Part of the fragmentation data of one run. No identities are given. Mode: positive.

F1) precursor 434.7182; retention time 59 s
361.6825 ... 94
339.1625 ... 72
313.1568 ... 84
255.1458 ... 76
245.1366 ... 79
244.1275 ... 78
214.1281 ... 64
197.1051 ... 100
129.1016 ... 66
86.0962 ... 82

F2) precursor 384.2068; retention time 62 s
338.2081 ... 33
320.6783 ... 38
320.1761 ... 100
301.1839 ... 31
286.1458 ... 29
171.0791 ... 54
158.0925 ... 26
143.0821 ... 32
127.0901 ... 25
86.0575 ... 30

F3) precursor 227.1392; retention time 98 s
198.1216 ... 11
181.1195 ... 16
180.1134 ... 100
179.0967 ... 4
152.1180 ... 51
135.1050 ... 5
135.0886 ... 8
111.0909 ... 4
96.0819 ... 7
87.0245 ... 4

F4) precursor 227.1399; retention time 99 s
198.1249 ... 20
180.1143 ... 100
163.9407 ... 7
160.9504 ... 7
153.1115 ... 8
152.1173 ... 22
135.9459 ... 10
135.0946 ... 7
96.0775 ... 11
84.0825 ... 19

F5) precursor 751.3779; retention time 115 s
751.3700 ... 100
577.3517 ... 10
462.5528 ... 16
354.9309 ... 12
282.1013 ... 10
244.1682 ... 11
226.1528 ... 13
170.1042 ... 14
145.0531 ... 10
136.0749 ... 10

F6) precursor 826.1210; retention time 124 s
623.0297 ... 28
622.0265 ... 100
541.0085 ... 6
539.9930 ... 8
352.1368 ... 6
280.1264 ... 7
205.0994 ... 21
189.0737 ... 8
188.0699 ... 44
146.0632 ... 6

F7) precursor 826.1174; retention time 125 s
623.0273 ... 12
622.0279 ... 100
205.1016 ... 9
188.0719 ... 29

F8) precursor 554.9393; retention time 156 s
554.9343 ... 100
548.9354 ... 33
528.2867 ... 43
435.8668 ... 48
286.1707 ... 31
229.1550 ... 36
199.1154 ... 34
129.1044 ... 53
129.0632 ... 38
86.0970 ... 57

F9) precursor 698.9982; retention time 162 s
657.3262 ... 91
557.2228 ... 66
556.7407 ... 73
530.2593 ... 68
442.7312 ... 100
397.2208 ... 80
228.1371 ... 74
183.1481 ... 72
141.1014 ... 66
86.0940 ... 69

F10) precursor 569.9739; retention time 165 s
247.1423 ... 44
245.1246 ... 42
227.0998 ... 21
219.1494 ... 100
217.1331 ... 40
213.1240 ... 19
169.0981 ... 20
141.1017 ... 22
129.1040 ... 29
120.0795 ... 82

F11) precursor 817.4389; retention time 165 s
696.3712 ... 39
686.7068 ... 23
657.3230 ... 25
431.2578 ... 26
416.1839 ... 28
318.1810 ... 36
247.1476 ... 86
219.1506 ... 100
196.0984 ... 25
187.0797 ... 27

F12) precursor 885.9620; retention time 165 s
818.4401 ... 22
816.5030 ... 16
643.9998 ... 18
618.8125 ... 19
618.3265 ... 48
535.2856 ... 35
423.2179 ... 23
422.2041 ... 100
267.1096 ... 20
86.0952 ... 16

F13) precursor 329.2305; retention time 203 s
329.2309 ... 100
266.9177 ... 12
262.8136 ... 9
256.9704 ... 10
208.0148 ... 9
193.1272 ... 8
153.0229 ... 9
134.0609 ... 9
112.1118 ... 8
93.0712 ... 8

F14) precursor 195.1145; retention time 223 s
195.1162 ... 19
188.9220 ... 21
171.0457 ... 9
170.9189 ... 12
158.9358 ... 12
148.0782 ... 10
136.0490 ... 24
135.0435 ... 100
118.9232 ... 14
107.0495 ... 71

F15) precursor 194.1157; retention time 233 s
194.1184 ... 7
172.9535 ... 7
171.0309 ... 7
148.9005 ... 9
135.0432 ... 100
125.1196 ... 7
118.0418 ... 11
107.0480 ... 36
101.0232 ... 7
98.9885 ... 7

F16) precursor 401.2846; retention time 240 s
401.2872 ... 100
345.0435 ... 9
286.0892 ... 7
284.1929 ... 11
276.1488 ... 8
239.0327 ... 8
223.0633 ... 8
214.0896 ... 13
201.9500 ... 8
150.9846 ... 7

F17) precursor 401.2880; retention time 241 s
401.2865 ... 100
393.9841 ... 4
350.8831 ... 3
341.1431 ... 3
341.0336 ... 4
209.9165 ... 3
202.1152 ... 3
192.8847 ... 5
187.0197 ... 3
115.9582 ... 11

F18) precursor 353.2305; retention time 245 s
353.2298 ... 100
333.1695 ... 13
288.8766 ... 13
259.0476 ... 13
245.1524 ... 14
236.9615 ... 13
231.0818 ... 20
207.0031 ... 12
185.1313 ... 13
179.1516 ... 13

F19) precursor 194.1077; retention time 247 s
188.9263 ... 8
172.9502 ... 6
136.9317 ... 7
136.0479 ... 7
135.0448 ... 100
107.0476 ... 29
98.9749 ... 6
86.9874 ... 6
84.9604 ... 7
81.0355 ... 6

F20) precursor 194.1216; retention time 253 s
190.9600 ... 12
170.9125 ... 16
155.9749 ... 11
153.0349 ... 9
140.9550 ... 11
136.9342 ... 10
135.0428 ... 100
115.0076 ... 12
107.0485 ... 48
87.9664 ... 9

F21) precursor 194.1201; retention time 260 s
194.1170 ... 10
170.9132 ... 6
155.9034 ... 7
136.0468 ... 16
135.0444 ... 100
130.0125 ... 6
119.9489 ... 7
107.0517 ... 16
94.0398 ... 9
77.0284 ... 6

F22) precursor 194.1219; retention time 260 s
187.0297 ... 8
174.8804 ... 10
163.0711 ... 10
155.0124 ... 9
147.9335 ... 9
141.9759 ... 8
136.8939 ... 8
135.0450 ... 100
112.9836 ... 10
107.0490 ... 77

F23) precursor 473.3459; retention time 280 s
473.3459 ... 100
410.9972 ... 5
399.2784 ... 5
360.8175 ... 6
300.9713 ... 7
173.1333 ... 6
140.9930 ... 6
131.9984 ... 7
120.0804 ... 7
96.9984 ... 6

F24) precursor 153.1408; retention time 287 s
153.1382 ... 100
138.1152 ... 11
134.9411 ... 7
125.1114 ... 10
123.0126 ... 10
118.9187 ... 7
108.9605 ... 7
100.0202 ... 8
80.0230 ... 9
76.0186 ... 9

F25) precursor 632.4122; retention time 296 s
466.2599 ... 8
465.2505 ... 23
448.2454 ... 5
447.2412 ... 14
431.2784 ... 11
374.2790 ... 7
373.2747 ... 21
357.2727 ... 5
356.2661 ... 21
355.2642 ... 100

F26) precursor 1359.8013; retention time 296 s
954.5080 ... 4
953.4984 ... 5
951.4333 ... 4
915.4792 ... 4
914.4857 ... 7
913.4849 ... 10
877.5093 ... 6
857.5342 ... 19
856.5315 ... 49
855.5280 ... 100

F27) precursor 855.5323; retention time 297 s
855.5313 ... 100
484.2625 ... 16
483.2642 ... 23
466.2607 ... 11
465.2485 ... 29
453.2581 ... 11
447.2494 ... 38
431.2763 ... 17
381.1878 ... 8
355.2606 ... 16

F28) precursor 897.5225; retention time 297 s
858.5382 ... 4
856.5378 ... 9
492.2320 ... 8
491.2339 ... 27
490.2402 ... 34
489.2358 ... 100
466.2575 ... 6
453.2568 ... 13
431.2760 ... 16
355.2608 ... 13

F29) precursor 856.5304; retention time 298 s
856.5322 ... 78
483.2585 ... 28
466.2521 ... 30
465.2538 ... 100
453.2593 ... 15
449.2488 ... 16
447.2457 ... 42
431.2780 ... 38
355.2627 ... 19
230.1096 ... 9

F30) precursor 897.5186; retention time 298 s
492.2378 ... 14
491.2314 ... 45
490.2394 ... 23
489.2362 ... 100
453.2568 ... 16
447.2453 ... 8
432.2806 ... 10
431.2744 ... 12
355.2561 ... 7
80.9491 ... 11

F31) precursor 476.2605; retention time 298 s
467.2567 ... 11
466.2631 ... 23
465.2534 ... 77
456.2485 ... 19
447.2386 ... 38
356.2653 ... 29
355.2636 ... 100
333.1487 ... 7
329.1078 ... 7
245.1564 ... 10

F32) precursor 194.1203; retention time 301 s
194.1203 ... 15
180.9750 ... 9
135.0447 ... 100
132.0843 ... 12
131.9302 ... 11
118.9485 ... 9
108.0570 ... 11
107.0510 ... 64
101.0284 ... 15
97.9957 ... 13

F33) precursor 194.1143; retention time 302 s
188.9259 ... 6
170.9078 ... 6
138.9552 ... 6
135.0443 ... 100
119.0003 ... 7
117.0702 ... 7
108.0503 ... 13
107.0481 ... 36
105.9341 ... 7
85.9432 ... 7

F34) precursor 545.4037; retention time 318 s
545.4023 ... 100
474.6851 ... 11
461.8204 ... 11
422.1579 ... 14
382.9399 ... 14
370.9614 ... 14
317.3859 ... 12
251.1148 ... 11
238.9268 ... 11
106.0412 ... 11

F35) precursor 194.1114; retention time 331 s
168.9363 ... 6
167.0705 ... 12
149.0247 ... 6
136.0433 ... 6
135.0445 ... 100
107.0484 ... 27
98.0629 ... 7
97.9920 ... 11
95.0491 ... 23
89.0370 ... 6

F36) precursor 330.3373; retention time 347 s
330.3396 ... 100
312.3232 ... 24
268.3022 ... 8
238.9085 ... 9
212.8959 ... 12
163.0508 ... 9
142.9659 ... 8
115.9600 ... 9
106.0878 ... 21
88.0750 ... 30

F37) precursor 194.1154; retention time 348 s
169.9428 ... 7
139.1165 ... 7
136.0110 ... 9
135.0432 ... 100
132.9577 ... 7
122.0836 ... 7
118.9330 ... 8
107.0481 ... 78
85.0083 ... 7
84.9598 ... 17

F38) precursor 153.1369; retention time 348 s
153.1395 ... 100
142.9275 ... 6
136.9319 ... 11
131.9765 ... 5
127.0903 ... 8
125.1071 ... 10
97.0759 ... 9
96.0796 ... 5
84.9623 ... 7
82.0624 ... 5

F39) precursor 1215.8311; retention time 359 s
829.5538 ... 5
826.5502 ... 4
825.5461 ... 15
824.5425 ... 51
823.5395 ... 100
431.2576 ... 4

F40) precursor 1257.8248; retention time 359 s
866.5352 ... 5
865.5417 ... 5
476.2414 ... 5
475.2379 ... 35
474.2455 ... 29
473.2412 ... 100

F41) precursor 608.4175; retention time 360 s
468.2737 ... 7
467.2653 ... 13
449.2571 ... 24
431.2406 ... 11
421.2816 ... 5
412.2708 ... 5
403.7715 ... 5
358.2832 ... 22
357.2785 ... 100
243.2117 ... 6

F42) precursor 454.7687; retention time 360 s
449.2619 ... 11
434.2907 ... 8
433.2922 ... 27
416.2870 ... 20
415.2808 ... 100
358.2830 ... 7
357.2829 ... 37
303.1282 ... 5
175.1539 ... 10
163.1442 ... 6

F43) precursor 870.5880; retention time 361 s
479.2929 ... 21
478.2927 ... 86
473.2467 ... 14
460.2812 ... 26
437.2646 ... 12
411.1992 ... 15
338.2813 ... 21
337.2732 ... 100
306.2812 ... 11
216.0655 ... 12

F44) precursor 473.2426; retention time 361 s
449.2486 ... 31
448.1668 ... 17
438.2695 ... 27
437.2654 ... 62
431.2470 ... 63
415.2781 ... 100
413.2375 ... 33
395.2259 ... 24
184.0720 ... 18
80.9483 ... 18

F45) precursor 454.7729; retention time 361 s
449.2571 ... 15
433.2910 ... 18
416.2958 ... 25
415.2813 ... 100
394.6502 ... 5
358.2840 ... 8
357.2795 ... 44
334.9927 ... 5
327.8027 ... 6
147.1142 ... 8

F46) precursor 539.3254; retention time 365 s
484.2524 ... 19
483.2495 ... 100
431.8697 ... 4
415.2892 ... 6
386.3368 ... 5
337.2864 ... 15
184.0785 ... 4
182.0127 ... 5
146.9817 ... 7
104.1071 ... 58

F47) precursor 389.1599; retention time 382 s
323.0745 ... 55
305.0648 ... 31
289.0565 ... 16
287.0530 ... 70
250.0476 ... 14
248.0449 ... 24
247.0465 ... 100
229.0331 ... 64
212.0268 ... 23
211.0244 ... 52

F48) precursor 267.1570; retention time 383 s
263.0944 ... 15
232.8146 ... 17
208.0776 ... 13
192.9765 ... 20
186.2205 ... 100
132.0005 ... 22
102.9530 ... 22
102.1255 ... 15
93.0715 ... 17
83.0452 ... 22

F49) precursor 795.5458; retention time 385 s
795.5443 ... 100
662.2229 ... 11
539.5217 ... 11
538.5145 ... 48
449.2336 ... 17
317.2008 ... 12
312.2918 ... 18
221.0191 ... 12
204.0808 ... 11
186.0759 ... 13

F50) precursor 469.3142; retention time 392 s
469.3185 ... 100
437.2575 ... 11
369.2090 ... 9
368.3565 ... 10
275.0992 ... 9
225.0942 ... 9
212.9319 ... 8
185.9289 ... 8
136.0663 ... 8
132.9864 ... 8

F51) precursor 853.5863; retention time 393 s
853.5891 ... 100
794.5980 ... 8
693.4617 ... 7
670.6269 ... 17
436.6700 ... 8
322.2505 ... 8
184.0769 ... 17
140.0676 ... 7
123.0821 ... 8
116.0832 ... 9

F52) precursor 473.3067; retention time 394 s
473.3089 ... 100
471.3938 ... 8
428.2197 ... 9
308.2614 ... 8
283.2688 ... 8
256.2342 ... 10
245.0350 ... 10
184.0708 ... 9
123.1189 ... 8
80.9464 ... 15

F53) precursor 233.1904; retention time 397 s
233.1871 ... 100
218.1625 ... 19
217.1617 ... 51
201.1304 ... 10
189.1014 ... 14
161.0941 ... 10
140.9879 ... 9
133.0976 ... 9
131.9803 ... 15
116.9736 ... 13

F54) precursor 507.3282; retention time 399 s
507.3292 ... 100
459.3454 ... 13
438.1953 ... 16
321.2881 ... 13
261.0936 ... 11
257.0618 ... 12
186.0794 ... 13
186.0390 ... 11
159.0898 ... 15
123.1195 ... 13

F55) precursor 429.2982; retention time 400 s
429.2961 ... 100
375.0518 ... 11
343.0203 ... 10
291.0859 ... 8
244.0134 ... 9
241.1258 ... 9
182.8895 ... 9
156.0156 ... 8
141.8701 ... 11
140.1140 ... 9

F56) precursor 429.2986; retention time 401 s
429.3005 ... 100
427.3160 ... 13
371.2903 ... 12
345.0919 ... 11
343.2271 ... 13
329.1512 ... 14
262.0668 ... 15
229.2064 ... 12
203.0228 ... 11
193.1621 ... 19

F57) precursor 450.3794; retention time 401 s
403.2536 ... 53
336.9530 ... 32
323.1400 ... 37
191.0398 ... 33
184.0720 ... 100
169.9890 ... 41
145.1272 ... 83
137.0229 ... 39
115.9609 ... 36
104.1141 ... 41

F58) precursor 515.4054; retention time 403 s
456.3387 ... 9
455.3333 ... 19
84.0632 ... 7
83.0599 ... 100

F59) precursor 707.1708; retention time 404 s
707.1682 ... 100
606.5720 ... 5
367.3322 ... 9
357.0645 ... 5
355.0667 ... 8
298.8617 ... 6
184.0754 ... 32
173.9589 ... 5
135.1213 ... 5
80.9481 ... 5

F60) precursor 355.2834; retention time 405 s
355.2867 ... 100
229.1953 ... 10
184.1284 ... 9
165.1027 ... 9
146.0900 ... 14
133.9761 ... 9
101.0405 ... 11
99.0247 ... 8
96.9966 ... 14
77.0041 ... 9

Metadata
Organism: Bifidobacterium breve
Acquired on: maXis
Run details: material: bacterial culture; medium: fecal culture medium with bile salts; time: 72 h anaerobic incubation; method: polar C18 reverse phase, positive ESI, maXis Q-ToF; strain: Bifidobacterium breve HPH0326; extract: methanol
Dataset: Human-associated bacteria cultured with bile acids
